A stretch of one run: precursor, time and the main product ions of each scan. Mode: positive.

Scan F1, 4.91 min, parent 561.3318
strong (>30%): 561.335 559.322
medium (5-30%): 157.087 319.189 363.212 501.284 543.329 421.256 503.289 235.101

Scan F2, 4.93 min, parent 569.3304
strong (>30%): 569.326 567.349 409.217
medium (5-30%): 147.121 153.094 261.105 125.097 359.245 120.053 123.041

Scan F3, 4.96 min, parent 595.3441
strong (>30%): 595.344 593.336
medium (5-30%): 377.186 409.250 407.245 592.337 121.101 351.215 349.196 592.296

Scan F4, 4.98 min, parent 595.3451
strong (>30%): 595.344 593.352 407.230 351.211 593.317 391.213
medium (5-30%): 351.183 379.206 353.228 409.251

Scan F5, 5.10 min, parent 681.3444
strong (>30%): 681.342 184.074
medium (5-30%): 679.366 493.244 595.314 630.013 227.124 437.202 365.130 494.240

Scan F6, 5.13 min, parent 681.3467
strong (>30%): 681.346 493.244
medium (5-30%): 267.123 184.072 437.211 151.106 678.448 295.172 254.080 679.443

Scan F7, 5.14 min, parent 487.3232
strong (>30%): 487.318
medium (5-30%): 169.099 122.101 447.272 207.139 384.301 161.094 193.125 319.199 231.096

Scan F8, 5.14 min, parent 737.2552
strong (>30%): 737.257 177.054
medium (5-30%): 735.408 563.355 544.204 107.084 735.476 734.478 227.129 566.344

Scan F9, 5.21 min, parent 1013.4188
strong (>30%): 1013.421 953.407
medium (5-30%): 893.375 150.097 349.121 195.114 713.321 452.249 1011.517 953.393

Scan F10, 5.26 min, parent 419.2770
strong (>30%): 419.275
medium (5-30%): 417.258 401.263 225.090 137.123 183.106 211.072 344.747 251.128 260.931

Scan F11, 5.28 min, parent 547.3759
strong (>30%): 545.343 545.297 432.279 337.198 345.202
medium (5-30%): 363.214 431.275 165.089 241.170 379.316

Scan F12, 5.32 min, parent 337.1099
strong (>30%): 337.105
medium (5-30%): 105.032 160.993 147.983 150.063 106.036 325.205 166.115 181.128 148.996

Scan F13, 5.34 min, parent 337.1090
strong (>30%): 337.104 105.032
medium (5-30%): 160.991 197.016 178.997 161.014 106.037 155.974 291.174 164.959

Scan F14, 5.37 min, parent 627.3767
strong (>30%): 227.127 337.103 311.126 338.102 625.388 439.270 399.238 172.104 591.360 316.221

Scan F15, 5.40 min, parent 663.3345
strong (>30%): 663.338 249.108 337.101 661.418 475.230
medium (5-30%): 328.070 149.094 437.208 227.127 318.179

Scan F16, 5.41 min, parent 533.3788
strong (>30%): 533.380 531.362
medium (5-30%): 333.210 413.249 419.236 319.194 185.135 187.135 330.176 106.962

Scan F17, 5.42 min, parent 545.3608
strong (>30%): 431.282 483.248 543.331 279.189 377.232 432.267 291.198 379.213 335.200 153.065

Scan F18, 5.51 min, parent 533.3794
strong (>30%): 533.379 531.365
medium (5-30%): 417.256 191.103 195.098 351.208 147.121 105.068 435.230
weak (<5%): 515.372

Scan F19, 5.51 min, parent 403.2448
strong (>30%): 403.244
medium (5-30%): 171.111 194.124 276.138 107.064 133.051 297.298 361.282 91.065 333.145

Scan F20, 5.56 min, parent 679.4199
strong (>30%): 679.416 677.400 477.298 365.131
medium (5-30%): 491.302 492.311 333.211 676.436 466.281 191.102

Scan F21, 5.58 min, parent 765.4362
strong (>30%): 763.419 211.098 579.359 351.229 577.319 179.065 435.265 437.219 277.206 578.336

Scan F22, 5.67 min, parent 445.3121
strong (>30%): 445.311
medium (5-30%): 145.102 151.115 175.078 147.088 263.110 224.184 154.046 161.095 185.132

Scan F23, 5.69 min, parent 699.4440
strong (>30%): 699.442
medium (5-30%): 511.333 318.235 107.083 401.267
weak (<5%): 682.442 393.217 211.089 697.427 355.156

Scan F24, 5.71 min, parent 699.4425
strong (>30%): 699.442
medium (5-30%): 681.426 365.131 511.342 119.086
weak (<5%): 171.117 187.107 682.441 697.437 238.018

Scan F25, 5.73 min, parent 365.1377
strong (>30%): 365.134
medium (5-30%): 105.034 363.269 194.873 197.053 157.176 72.902 105.067 284.162 146.817

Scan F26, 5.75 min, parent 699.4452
strong (>30%): 699.444 361.198 697.419 365.132
medium (5-30%): 163.075 227.117 512.334 385.217 433.211 357.200

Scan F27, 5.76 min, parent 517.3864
strong (>30%): 517.385 515.369
medium (5-30%): 515.307 351.212 99.075 184.078 125.096 161.097 139.856 421.316

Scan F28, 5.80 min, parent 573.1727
strong (>30%): 573.175
medium (5-30%): 381.085 233.080 333.200 153.091 571.402 131.083 277.172 227.131 249.141

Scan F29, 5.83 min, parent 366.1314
strong (>30%): 105.033 105.070 244.045 285.175 111.079 152.139 224.181 294.151 364.263 87.920

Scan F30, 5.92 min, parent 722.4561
strong (>30%): 184.075 381.109 365.137
medium (5-30%): 379.240 417.273 171.108 719.459 157.099 237.114 227.126

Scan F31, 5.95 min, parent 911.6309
strong (>30%): 911.620
medium (5-30%): 909.552 908.527 344.238 609.381 631.374 277.177 184.082 399.194 908.583

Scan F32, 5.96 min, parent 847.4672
strong (>30%): 847.469
medium (5-30%): 591.224 685.407 659.358 429.171 347.099 660.362 592.222 497.314 405.137

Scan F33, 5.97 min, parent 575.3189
strong (>30%): 575.317 573.409 365.135
medium (5-30%): 331.196 171.106 573.315 209.078 277.143 387.235 127.080

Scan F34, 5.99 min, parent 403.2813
strong (>30%): 403.279
medium (5-30%): 285.184 138.823 361.385 347.340 156.959 111.045 121.101 145.104 165.089

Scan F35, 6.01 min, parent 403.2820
strong (>30%): 403.282
medium (5-30%): 385.278 119.087 251.176 255.238 214.178 289.142 240.269 167.152 386.288

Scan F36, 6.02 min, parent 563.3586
strong (>30%): 563.356 561.348
medium (5-30%): 561.387 389.228 545.357 245.080 335.214 193.118 267.158 283.152

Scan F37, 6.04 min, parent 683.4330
strong (>30%): 683.434
medium (5-30%): 403.284 680.427 597.315 339.152 651.402 249.112 681.425
weak (<5%): 493.327 184.074

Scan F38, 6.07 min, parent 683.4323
strong (>30%): 683.436
medium (5-30%): 681.439 184.074 597.323 231.116 407.271 663.404 131.086 405.272 680.421

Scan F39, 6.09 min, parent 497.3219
strong (>30%): 497.321
weak (<5%): 181.084 495.328 135.117 441.262 269.202 293.132 245.133 233.126 204.173

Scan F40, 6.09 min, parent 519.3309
strong (>30%): 519.332 517.384
medium (5-30%): 516.375 481.349 227.127 245.138 312.258 499.352
weak (<5%): 453.790 503.310

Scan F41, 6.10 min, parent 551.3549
strong (>30%): 551.354
medium (5-30%): 465.244 339.252 466.253 549.347 215.086 143.087 184.104
weak (<5%): 287.142 165.098

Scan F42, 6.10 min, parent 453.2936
strong (>30%): 453.293
medium (5-30%): 451.297
weak (<5%): 306.679 355.208 164.066 177.133 191.111 383.744 151.116 155.069

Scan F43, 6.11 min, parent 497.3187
strong (>30%): 497.319
medium (5-30%): 495.339
weak (<5%): 431.275 459.380 217.148 184.894 494.823 198.053 201.171 481.346

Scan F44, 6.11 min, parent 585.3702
strong (>30%): 585.371
medium (5-30%): 583.357 583.410 343.261 519.329 177.094 155.102 582.352
weak (<5%): 367.306 566.314

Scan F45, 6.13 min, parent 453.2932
strong (>30%): 453.293
medium (5-30%): 451.260 450.291
weak (<5%): 419.237 349.222 193.195 183.111 247.211 249.153 255.147

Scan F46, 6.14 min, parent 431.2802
strong (>30%): 431.280
medium (5-30%): 311.296 429.322 105.074 213.163 161.137 251.151
weak (<5%): 273.261 289.152 294.151

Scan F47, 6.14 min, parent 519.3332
strong (>30%): 519.332
medium (5-30%): 517.383
weak (<5%): 481.350 517.311 227.125 516.380 177.112 245.140 223.096 291.188

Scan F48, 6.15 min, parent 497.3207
strong (>30%): 497.320
weak (<5%): 107.083 188.101 109.103 209.115 450.271 495.335 494.310 125.110 137.058

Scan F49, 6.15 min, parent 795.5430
strong (>30%): 795.543
weak (<5%): 793.469 776.522 379.201 675.462 422.337 792.455 609.396 469.283 184.072

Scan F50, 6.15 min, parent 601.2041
strong (>30%): 601.205 233.079 381.095
medium (5-30%): 105.035 382.094 599.418 479.161 261.113 234.079
weak (<5%): 599.371

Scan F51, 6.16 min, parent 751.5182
strong (>30%): 751.517
weak (<5%): 347.208 749.437 117.070 171.104 749.510 511.360 241.152 267.121 200.076

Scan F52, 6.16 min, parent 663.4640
strong (>30%): 663.463
medium (5-30%): 184.073 125.000 661.444 365.134
weak (<5%): 661.382 629.894 493.320 649.395 154.084

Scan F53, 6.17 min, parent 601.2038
strong (>30%): 601.203 381.094
medium (5-30%): 233.078 479.167 480.173 382.095 234.084 105.034 149.057
weak (<5%): 163.073

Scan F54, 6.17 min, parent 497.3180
strong (>30%): 497.319
weak (<5%): 495.324 221.154 337.277 213.169 476.443 145.080 239.136 490.143 319.233

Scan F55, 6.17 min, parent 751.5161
strong (>30%): 751.515
weak (<5%): 749.473 748.463 749.441 515.374 463.267 184.075 595.352 121.101 131.084

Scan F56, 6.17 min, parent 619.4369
strong (>30%): 619.437
medium (5-30%): 617.419 617.372
weak (<5%): 616.425 133.101 616.370 535.281 161.130 226.174 525.654

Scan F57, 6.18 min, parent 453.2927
strong (>30%): 453.293
weak (<5%): 259.161 133.089 451.290 451.777 407.861 437.237 157.107 91.988 284.162

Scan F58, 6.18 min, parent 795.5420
strong (>30%): 795.543
weak (<5%): 521.305 184.077 165.096 361.240 123.047 254.153 178.069 551.341 793.466

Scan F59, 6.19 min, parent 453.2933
strong (>30%): 453.293
weak (<5%): 450.278 451.303 293.210 299.192 450.791 444.219 89.932 351.198 173.125

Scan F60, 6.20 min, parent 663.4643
strong (>30%): 663.464
weak (<5%): 184.072 661.414 124.998 661.465 407.235 481.255 318.253 137.096 191.104

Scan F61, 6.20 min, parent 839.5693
strong (>30%): 839.570
weak (<5%): 245.136 195.093 837.536 353.233 143.086 837.473 90.004 239.152 227.129

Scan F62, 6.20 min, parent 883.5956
strong (>30%): 883.594
weak (<5%): 107.083 881.511 435.316 751.529 881.575 699.502 359.188 590.357 308.216

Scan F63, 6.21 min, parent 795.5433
strong (>30%): 795.542
weak (<5%): 291.194 793.489 792.542 791.443 791.119 195.006 213.163 335.209 255.118

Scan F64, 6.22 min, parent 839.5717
strong (>30%): 839.571
weak (<5%): 227.129 537.361 111.085 655.446 836.519 837.654 267.153 491.347 514.350

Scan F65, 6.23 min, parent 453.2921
strong (>30%): 453.294
weak (<5%): 451.295 450.285 155.119 351.869 137.100 166.087 91.052 102.063 215.140

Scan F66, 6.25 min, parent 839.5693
strong (>30%): 839.569
weak (<5%): 837.546 541.317 416.254 609.327 837.440 836.518 495.323 529.309 111.081

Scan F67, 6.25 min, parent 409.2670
strong (>30%): 409.268
medium (5-30%): 407.239 292.244
weak (<5%): 406.299 173.133 189.167 407.206 289.707 155.092 159.112

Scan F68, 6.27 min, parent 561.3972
strong (>30%): 561.396
medium (5-30%): 251.125 288.986 347.211 556.087 547.354 235.131 421.254 372.246 205.152

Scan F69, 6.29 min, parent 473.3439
strong (>30%): 473.344
weak (<5%): 121.099 149.098 153.097 375.195 319.880 162.983 158.092 163.098 149.059

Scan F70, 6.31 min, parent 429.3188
strong (>30%): 429.319
weak (<5%): 427.268 393.181 293.735 328.812 411.351 209.046 294.110 406.682 147.085

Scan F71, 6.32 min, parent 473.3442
strong (>30%): 473.344
medium (5-30%): 471.335 159.117 239.198 109.061 414.248 133.060 279.166 94.885 213.134

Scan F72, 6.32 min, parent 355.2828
strong (>30%): 355.284
medium (5-30%): 119.092 121.072 152.060 109.103 177.017 256.129 166.898 214.131 234.120

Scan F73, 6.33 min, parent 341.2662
strong (>30%): 341.265
medium (5-30%): 105.033 205.097 212.169 163.071 219.136 100.991 170.797 181.083 139.976

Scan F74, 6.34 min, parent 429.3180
strong (>30%): 429.318
medium (5-30%): 179.109 362.217 99.077 215.174 149.022 276.194 365.134 147.080 161.026

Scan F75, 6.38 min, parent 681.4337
strong (>30%): 681.433
medium (5-30%): 325.199 184.073 678.484 376.242 679.425 677.488 493.327 377.249 209.114

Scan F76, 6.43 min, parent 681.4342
strong (>30%): 681.436
medium (5-30%): 493.338 679.441 351.252 494.334 677.471 355.284 678.463 385.173 111.081

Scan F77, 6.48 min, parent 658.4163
strong (>30%): 658.421 655.408
medium (5-30%): 656.460 167.106 655.450 469.331 311.262 485.315 227.138 453.334

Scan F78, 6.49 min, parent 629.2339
strong (>30%): 629.241 261.114
medium (5-30%): 409.131 627.410 317.177 508.215 145.101 239.094 109.057 307.164

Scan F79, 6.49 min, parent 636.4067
strong (>30%): 636.407
medium (5-30%): 633.437 634.433 633.324 633.382 634.341 311.259 538.346 355.274 109.096

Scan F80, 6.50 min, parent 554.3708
strong (>30%): 554.373
medium (5-30%): 251.087 265.134 551.361 497.340 552.347 209.150 253.143 308.154 311.246

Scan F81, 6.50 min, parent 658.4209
strong (>30%): 655.439 656.444 658.415 167.110 149.096 171.100 135.114 311.262 435.337 469.311

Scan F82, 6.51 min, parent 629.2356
strong (>30%): 629.235 261.110
medium (5-30%): 409.123 507.202 261.149 333.171 319.196 336.184 627.416 145.099

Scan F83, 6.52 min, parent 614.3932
strong (>30%): 614.395
medium (5-30%): 612.409 339.243 121.100 211.150 280.144 493.328
weak (<5%): 323.704 225.165 485.331

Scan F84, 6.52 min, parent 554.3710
strong (>30%): 554.371
medium (5-30%): 551.332 552.361 227.125
weak (<5%): 552.329 267.160 64.044 209.114 535.403 533.343

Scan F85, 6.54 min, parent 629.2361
strong (>30%): 629.235 261.109 409.128
medium (5-30%): 507.197 317.171 410.126 627.389 267.152 592.378 593.386

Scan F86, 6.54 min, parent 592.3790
strong (>30%): 592.379
medium (5-30%): 589.386 551.336 590.379 469.322
weak (<5%): 312.255 552.335 366.213 208.078 336.694

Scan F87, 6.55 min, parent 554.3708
strong (>30%): 554.369
medium (5-30%): 552.338 551.359
weak (<5%): 539.393 311.269 446.809 245.133 521.199 539.333 338.203

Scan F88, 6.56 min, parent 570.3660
strong (>30%): 570.365
medium (5-30%): 567.369 281.160
weak (<5%): 568.372 463.331 232.850 509.320 535.024 568.441 364.240

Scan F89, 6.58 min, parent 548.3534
strong (>30%): 548.352
medium (5-30%): 545.342 546.354 267.150
weak (<5%): 189.052 363.248 119.084 331.213 191.097 487.300

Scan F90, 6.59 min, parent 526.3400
strong (>30%): 526.338
weak (<5%): 249.141 524.377 363.212 319.183 245.137 330.206 523.341 213.192 155.102

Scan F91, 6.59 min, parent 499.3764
strong (>30%): 499.377
medium (5-30%): 163.113 98.104 246.152 497.362 457.280 128.891 219.171 317.853 169.107

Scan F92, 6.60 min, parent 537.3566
strong (>30%): 535.339 504.331 534.376 504.830 349.237 171.100 534.495 275.199 223.130 492.343

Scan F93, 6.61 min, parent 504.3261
strong (>30%): 504.327
weak (<5%): 233.117 502.350 293.214 393.130 484.455 501.387 177.107 435.192 199.124

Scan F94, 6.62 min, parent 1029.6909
strong (>30%): 1029.685
medium (5-30%): 369.230 658.406 391.204 101.058 272.059 713.837 203.103 577.236 684.490

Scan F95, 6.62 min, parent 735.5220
strong (>30%): 735.520
medium (5-30%): 733.448 717.453 475.298 732.469 467.329 356.289 639.451 123.116 209.083

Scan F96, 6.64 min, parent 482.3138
strong (>30%): 482.314
medium (5-30%): 479.338
weak (<5%): 480.353 357.242 159.116 479.255 163.127 402.342 365.284 201.166

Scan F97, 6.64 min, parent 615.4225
strong (>30%): 615.425
medium (5-30%): 613.418 105.067 612.399 212.119 307.187 317.175 550.387 319.140 99.086

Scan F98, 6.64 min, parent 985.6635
strong (>30%): 985.664
medium (5-30%): 983.633 982.555 920.599 133.094 341.211 560.818 594.151 553.398 345.164

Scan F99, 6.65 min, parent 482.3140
strong (>30%): 482.312
weak (<5%): 449.347 480.350 197.083 173.128 133.099 407.338 187.145 448.016 177.109

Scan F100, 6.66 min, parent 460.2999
strong (>30%): 460.302
weak (<5%): 384.426 457.286 257.148 270.143 151.105 142.932 453.721 233.229 109.069

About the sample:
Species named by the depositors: Homo sapiens
MS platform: maXis
Study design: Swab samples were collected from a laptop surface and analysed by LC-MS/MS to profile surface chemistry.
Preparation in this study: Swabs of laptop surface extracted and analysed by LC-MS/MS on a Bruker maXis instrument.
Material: laptop surface swab
Setting: laptop surface
Project: laptop v3
Keywords: Laptop
